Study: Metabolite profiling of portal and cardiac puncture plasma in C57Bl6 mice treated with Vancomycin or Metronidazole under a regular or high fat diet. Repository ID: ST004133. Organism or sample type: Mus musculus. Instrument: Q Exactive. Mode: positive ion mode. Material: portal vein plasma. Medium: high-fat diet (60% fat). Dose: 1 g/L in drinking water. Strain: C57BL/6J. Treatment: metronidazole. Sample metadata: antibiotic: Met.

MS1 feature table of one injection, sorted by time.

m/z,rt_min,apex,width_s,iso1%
189.639,6.75,9.2e5,5,-
189.889,6.75,3.6e5,5,-
84.616,6.75,2.8e5,3,-
759.453,6.75,2.3e5,2,-
124.999,6.76,1.9e5,2,-
760.666,6.76,2.0e5,5,-
84.619,6.76,1.0e6,5,-
425.284,6.76,2.7e5,2,-
744.547,6.77,1.7e6,4,42
84.617,6.77,4.3e5,5,-
400.339,6.77,2.3e6,3,29
744.584,6.77,1.8e6,3,42
84.507,6.77,1.7e6,2,-
746.562,6.77,1.1e6,4,51
770.053,6.77,2.2e5,4,-
81.393,6.77,2.1e5,3,-
776.603,6.77,1.8e5,7,-
730.532,6.78,1.6e6,3,46
754.529,6.78,2.7e5,4,-
216.112,6.78,2.5e5,3,-
781.045,6.78,2.2e5,3,-
81.616,6.79,8.8e5,3,-
81.615,6.79,5.4e5,2,-
348.101,6.79,4.1e5,3,8
774.556,6.79,4.0e5,3,54
81.728,6.79,3.4e5,2,-
769.551,6.79,2.8e5,5,-
81.727,6.79,2.1e5,3,-
84.731,6.79,1.9e5,3,-
718.568,6.79,5.9e5,3,40
398.323,6.79,5.2e5,3,37
748.577,6.79,5.0e5,3,57
205.096,6.79,3.3e5,3,-
774.628,6.79,1.8e5,6,-
114.066,6.80,3.2e5,9,-
126.021,6.80,1.9e5,4,-
167.089,6.80,2.1e6,1,-
427.300,6.80,6.8e5,3,27
564.355,6.80,6.4e5,3,27
720.547,6.80,4.8e5,3,48
369.283,6.80,3.1e5,3,-
768.543,6.80,2.1e5,3,93
202.052,6.80,1.9e5,3,-
648.375,6.81,1.1e6,4,36
791.627,6.81,3.5e5,5,-
706.532,6.81,1.6e6,3,43
88.075,6.81,3.4e5,3,-
720.583,6.82,1.6e6,4,47
128.130,6.82,9.4e5,1,-
301.282,6.82,4.0e5,3,-
176.069,6.82,2.0e5,2,-
347.140,6.82,5.5e5,3,18
371.324,6.82,3.5e5,4,32
193.096,6.83,4.9e5,3,17
252.180,6.83,3.7e5,3,9
118.064,6.83,2.7e5,8,-
393.306,6.83,2.6e5,3,26
124.086,6.83,2.5e5,4,-
213.062,6.83,2.3e5,3,-
653.330,6.83,2.2e5,4,25
396.308,6.83,1.8e5,3,35
794.559,6.83,1.7e5,3,59
102.127,6.83,2.0e6,4,-
144.981,6.83,1.1e6,3,7
272.206,6.83,7.0e5,3,14
191.080,6.83,5.5e5,3,12
103.054,6.83,2.2e5,4,-
369.121,6.83,2.0e5,3,18
173.129,6.84,2.7e6,1,-
250.178,6.84,1.8e5,3,-
221.091,6.84,1.1e6,3,10
149.059,6.84,9.1e5,3,10
131.048,6.84,6.2e5,3,12
167.083,6.85,3.7e5,3,-
188.067,6.85,2.8e5,2,-
210.049,6.85,2.4e6,4,10
190.085,6.85,3.0e5,3,7
243.072,6.85,2.5e5,3,-
157.109,6.85,2.2e5,3,-
397.108,6.85,2.0e5,3,-
172.123,6.85,2.0e5,3,-
207.112,6.85,1.9e5,3,-
151.096,6.86,3.3e5,11,-
776.573,6.86,2.9e5,4,44
127.124,6.86,1.0e6,3,-
129.134,6.86,4.4e5,3,-
102.127,6.86,2.2e6,2,-
405.158,6.86,1.9e5,2,-
218.099,6.87,9.9e5,4,10
370.292,6.87,7.7e5,3,25
195.122,6.87,5.6e5,34,-
81.017,6.87,4.7e5,34,-
372.308,6.88,7.2e5,3,21
135.101,6.88,2.3e5,11,-
103.130,6.88,2.1e5,8,-
116.143,6.88,1.9e5,3,-
130.158,6.88,7.7e5,5,9
88.112,6.88,4.2e5,4,-
139.122,6.90,2.8e5,11,-
102.127,6.91,2.6e6,8,-
130.097,6.91,9.5e5,3,5
145.169,6.91,2.7e5,31,16
101.070,6.91,8.9e5,7,5
286.221,6.91,6.8e5,3,14
83.060,6.91,3.5e5,10,-
130.086,6.91,3.2e5,4,8
123.091,6.91,2.7e5,13,8
128.130,6.92,4.3e5,2,-
146.164,6.92,2.6e5,6,-
173.077,6.92,4.2e5,5,-
124.086,6.92,3.4e5,7,-
173.200,6.92,3.0e5,10,-
128.081,6.93,2.0e6,3,5
101.070,6.93,8.6e5,3,5
72.080,6.93,5.2e5,1,-
258.190,6.93,2.4e5,3,-
239.147,6.93,2.2e5,11,-
100.111,6.93,2.0e5,10,-
165.054,6.94,2.4e6,1,-
155.009,6.94,5.4e5,3,-
158.153,6.94,4.4e5,3,12
229.201,6.94,1.8e5,2,-
347.296,6.94,5.2e5,3,-
274.095,6.95,2.6e5,5,-
72.080,6.96,2.9e6,1,7
226.043,6.96,1.7e6,4,9
74.060,6.96,2.8e5,4,-
343.293,6.96,6.8e5,4,23
194.127,6.96,5.7e5,5,-
119.048,6.96,1.9e5,3,-
234.156,6.97,1.3e6,5,14
365.276,6.97,7.7e5,4,-
123.043,6.97,4.6e5,4,-
613.335,6.97,2.5e5,3,-
391.281,6.97,2.2e5,14,-
396.184,6.97,1.9e5,2,-
154.122,6.98,3.6e5,4,-
209.104,6.98,2.8e5,5,-
187.021,6.98,2.6e5,18,-
150.127,6.98,1.9e6,4,12
608.381,6.98,4.7e5,4,19
100.075,6.98,2.9e5,6,-
261.129,6.98,2.4e5,4,-
697.355,6.99,5.6e5,3,32
429.098,6.99,2.4e5,2,-
147.043,6.99,2.2e5,3,-
640.207,6.99,1.8e5,3,-
160.049,6.99,1.8e5,4,-
362.017,6.99,2.5e5,3,-
187.125,6.99,1.7e5,5,-
355.217,7.00,3.5e5,5,-
130.108,7.00,2.6e5,13,-
239.147,7.00,2.2e5,22,-
128.070,7.00,1.7e5,2,-
692.400,7.00,9.1e5,4,35
346.704,7.00,2.6e5,1,-
158.963,7.00,2.0e5,6,-
185.164,7.01,7.8e5,3,-
80.024,7.01,1.8e5,23,-
217.103,7.02,3.5e5,10,-
100.111,7.02,1.9e5,22,-
87.055,7.02,2.0e5,4,-
240.179,7.02,1.9e5,5,-
160.107,7.03,7.8e5,1,-
86.096,7.03,6.4e5,1,-
173.200,7.03,3.1e5,23,-
102.127,7.03,2.8e6,7,-
226.950,7.03,4.9e5,4,-
116.081,7.04,7.6e5,1,3
143.153,7.04,4.7e5,24,-
173.077,7.04,4.6e5,4,-
176.065,7.05,1.6e6,1,-
160.107,7.05,1.2e6,2,7
90.091,7.05,7.6e5,4,-
130.086,7.07,1.5e6,2,-
192.158,7.07,6.6e5,4,9
144.981,7.07,4.2e5,7,-
780.544,7.07,2.7e5,4,42
244.051,7.09,2.7e5,5,-
237.085,7.09,5.4e5,4,11
482.216,7.09,3.7e5,3,18
173.127,7.09,3.5e5,3,9
312.038,7.09,3.5e5,5,9
103.130,7.09,1.9e5,24,-
329.140,7.10,6.5e5,4,14
397.127,7.10,2.9e5,4,9
151.096,7.10,3.1e5,22,-
118.097,7.11,5.4e5,4,-
140.999,7.11,2.9e5,23,-
116.143,7.12,2.2e5,4,-
102.127,7.13,2.2e6,1,-
797.645,7.14,2.2e5,5,39
75.099,7.14,1.0e6,2,2
130.086,7.15,1.9e6,2,-
75.099,7.15,1.0e6,14,2
189.086,7.15,4.1e5,4,-
288.201,7.16,2.1e5,4,9
214.084,7.16,2.0e5,3,-
783.630,7.16,1.1e6,5,47
799.661,7.16,1.0e6,6,-
87.292,7.16,2.7e5,3,-
87.291,7.16,1.8e5,5,-
102.127,7.16,2.3e6,2,-
771.630,7.16,3.7e5,4,-
652.406,7.16,3.4e5,4,34
194.021,7.17,1.5e6,4,5
377.230,7.17,1.0e6,4,31
736.426,7.17,6.3e5,4,41
368.717,7.17,2.9e5,4,43
104.052,7.17,1.6e6,3,5
188.034,7.17,2.2e5,6,-
151.057,7.17,2.1e5,4,-
772.633,7.18,1.7e5,4,-
344.226,7.18,3.1e5,4,-
302.194,7.18,2.7e5,4,19
126.054,7.18,1.7e5,21,-
148.042,7.19,2.2e6,7,6
176.065,7.19,1.3e6,1,-
166.052,7.19,8.2e5,7,8
170.024,7.19,2.6e5,5,-
757.614,7.19,2.0e6,5,50
779.596,7.19,2.5e5,4,59
775.652,7.20,2.1e5,4,-
273.088,7.20,5.5e5,3,13
347.096,7.20,1.9e5,3,-
773.646,7.22,1.2e6,6,49
781.612,7.22,4.0e5,7,44
167.153,7.22,3.7e5,37,-
87.516,7.22,2.8e5,6,-
192.158,7.22,2.5e5,3,-
147.075,7.22,5.1e5,4,-
727.568,7.22,5.9e5,4,44
745.615,7.22,4.6e5,4,42
397.127,7.22,2.2e5,3,22
761.636,7.23,4.8e5,5,-
329.140,7.23,4.3e5,3,17
364.103,7.23,1.8e5,6,-
729.584,7.23,2.3e6,5,46
312.038,7.23,3.0e5,4,-
177.068,7.23,2.3e5,4,-
482.216,7.23,2.2e5,3,22
732.603,7.24,1.7e6,5,29
751.565,7.24,2.7e5,4,-
244.051,7.24,2.0e5,4,-
123.091,7.24,5.3e5,2,-
753.580,7.25,4.5e5,5,52
314.230,7.25,1.8e5,5,27
165.113,7.25,1.7e5,18,-
214.084,7.26,1.9e5,7,-
102.127,7.26,2.2e6,3,-
78.171,7.27,3.6e5,1,-
123.091,7.27,8.8e5,4,8
78.171,7.28,5.5e5,1,-
717.584,7.28,4.7e5,4,42
78.172,7.28,8.0e5,5,-
114.091,7.29,1.6e6,1,7
116.106,7.29,1.3e6,1,-
78.284,7.29,5.0e5,2,-
443.294,7.29,5.1e5,3,24
343.283,7.29,2.0e5,5,50
78.173,7.30,1.2e6,3,-
184.072,7.30,8.1e5,13,5
741.523,7.30,2.2e5,4,-
114.091,7.30,1.7e6,2,7
236.163,7.30,2.3e5,4,13
78.284,7.31,4.5e5,3,-
78.283,7.31,3.4e5,4,-
77.949,7.31,2.0e5,3,-
726.052,7.32,2.9e5,4,-
399.243,7.32,1.1e6,3,38
86.096,7.32,9.1e5,2,-
75.099,7.32,5.9e5,2,-
719.564,7.32,2.9e5,4,50
357.233,7.32,2.7e5,3,35
780.451,7.32,2.4e5,4,46
689.553,7.33,2.0e6,4,44
98.096,7.33,1.8e5,4,-
90.976,7.34,2.9e6,1,-
102.127,7.34,2.1e6,2,-
158.963,7.34,1.2e6,1,-
104.106,7.34,4.1e5,2,-
675.537,7.35,4.4e5,4,43
401.721,7.35,2.7e5,3,47
723.535,7.36,1.2e6,5,50
793.537,7.36,7.5e5,4,49
791.521,7.36,2.5e5,4,55
785.406,7.36,2.0e5,3,40
711.535,7.36,1.2e6,2,38
779.521,7.36,2.9e5,2,-
176.065,7.36,2.1e5,5,-
765.505,7.36,2.0e5,3,-
697.519,7.37,8.0e5,2,45
90.972,7.37,2.9e5,3,-
193.130,7.37,6.2e5,9,-
232.114,7.38,6.8e5,3,-
294.929,7.38,2.6e5,2,-
669.366,7.38,4.8e5,6,-
226.972,7.38,2.3e5,2,-
310.199,7.38,2.0e5,4,-
737.853,7.39,2.8e5,4,-
366.119,7.39,1.9e5,2,-
90.973,7.39,7.8e5,3,-
160.967,7.39,6.8e5,7,-
568.889,7.39,5.4e5,6,-
362.947,7.39,2.4e5,2,-
158.953,7.39,2.1e5,6,-
237.073,7.39,2.1e5,3,-
431.914,7.39,2.7e6,6,40
363.927,7.39,2.5e6,6,-
226.932,7.39,5.2e5,6,-
158.970,7.39,4.3e5,1,-
362.900,7.39,3.1e5,6,-
771.847,7.40,1.2e6,6,-
364.928,7.40,1.1e6,6,-
737.352,7.40,7.1e5,5,-
92.980,7.40,6.4e5,6,-
600.878,7.40,4.4e5,6,-
78.094,7.40,3.3e5,6,-
430.880,7.40,3.2e5,6,-
635.372,7.40,2.7e5,3,-
277.096,7.40,2.3e5,4,-
736.851,7.41,2.3e6,6,-
499.902,7.41,1.8e6,6,43
704.862,7.41,4.9e5,6,-
199.989,7.41,3.2e5,5,-
771.345,7.42,7.1e5,3,-
202.179,7.42,6.0e5,4,-
185.114,7.42,4.6e5,8,-
304.057,7.42,2.2e5,2,-
669.867,7.42,1.9e5,4,-
78.092,7.42,1.9e5,6,-
703.358,7.42,5.4e5,5,-
70.540,7.42,3.7e5,6,-
132.002,7.43,1.7e6,7,-
105.042,7.43,7.6e5,6,-
608.461,7.43,2.3e5,2,-
70.539,7.43,2.3e5,6,-
157.083,7.43,2.2e5,4,-
236.070,7.43,1.6e6,7,-
668.864,7.43,1.5e6,6,-
135.002,7.43,6.7e5,7,-
630.441,7.43,3.6e5,6,63
772.848,7.43,3.5e5,5,-
101.003,7.43,3.5e5,6,-
270.976,7.43,2.9e5,5,-
85.648,7.43,2.6e5,6,-
188.088,7.43,2.1e5,1,-
159.966,7.44,1.7e6,7,-
91.979,7.44,1.2e6,7,-
636.875,7.44,4.8e5,6,-
146.092,7.45,2.2e5,2,-
698.426,7.46,2.5e5,2,-
294.930,7.46,2.1e5,1,-
321.085,7.47,5.9e5,2,-
343.067,7.47,4.9e5,2,8
411.054,7.47,2.1e5,2,-
118.085,7.47,2.0e6,1,-
299.104,7.47,1.3e6,2,19
261.129,7.48,2.9e5,5,-
164.067,7.48,2.2e5,3,-
173.077,7.48,8.1e5,6,7
217.103,7.48,6.3e5,11,-
100.075,7.48,3.0e5,6,-
101.059,7.48,2.6e5,2,-
780.543,7.48,2.2e5,2,35
128.081,7.48,2.1e5,2,-
628.426,7.48,1.9e5,2,49
145.107,7.49,2.4e6,3,7
102.127,7.49,2.7e6,1,-
72.080,7.49,1.3e6,1,-
103.086,7.49,3.3e5,3,-
242.924,7.50,2.4e5,4,-
423.734,7.50,2.0e5,5,45
102.127,7.51,2.9e6,1,-
366.009,7.51,8.0e5,4,7
501.984,7.51,5.3e5,3,12
569.971,7.51,2.2e5,3,11
433.997,7.52,7.4e5,3,12
379.246,7.52,3.0e5,4,33
230.036,7.52,2.1e6,3,7
369.095,7.52,1.7e6,3,13
421.256,7.52,9.9e5,4,-
261.142,7.52,5.1e5,3,-
437.083,7.52,4.0e5,3,-
505.070,7.52,3.3e5,2,-
573.057,7.52,2.8e5,2,-
508.156,7.52,1.9e5,2,-
141.065,7.53,1.3e6,1,-
602.411,7.53,4.4e5,3,38
142.085,7.53,3.2e5,6,-
283.124,7.53,2.0e5,3,21
644.128,7.53,1.8e5,2,-
580.429,7.53,9.7e5,3,38
222.147,7.53,3.1e5,3,20
229.153,7.53,2.9e5,3,-
178.023,7.53,1.9e5,4,-
703.568,7.53,1.8e5,6,45
576.142,7.53,1.7e5,3,-
301.109,7.53,1.5e6,3,11
440.169,7.53,4.8e5,3,18
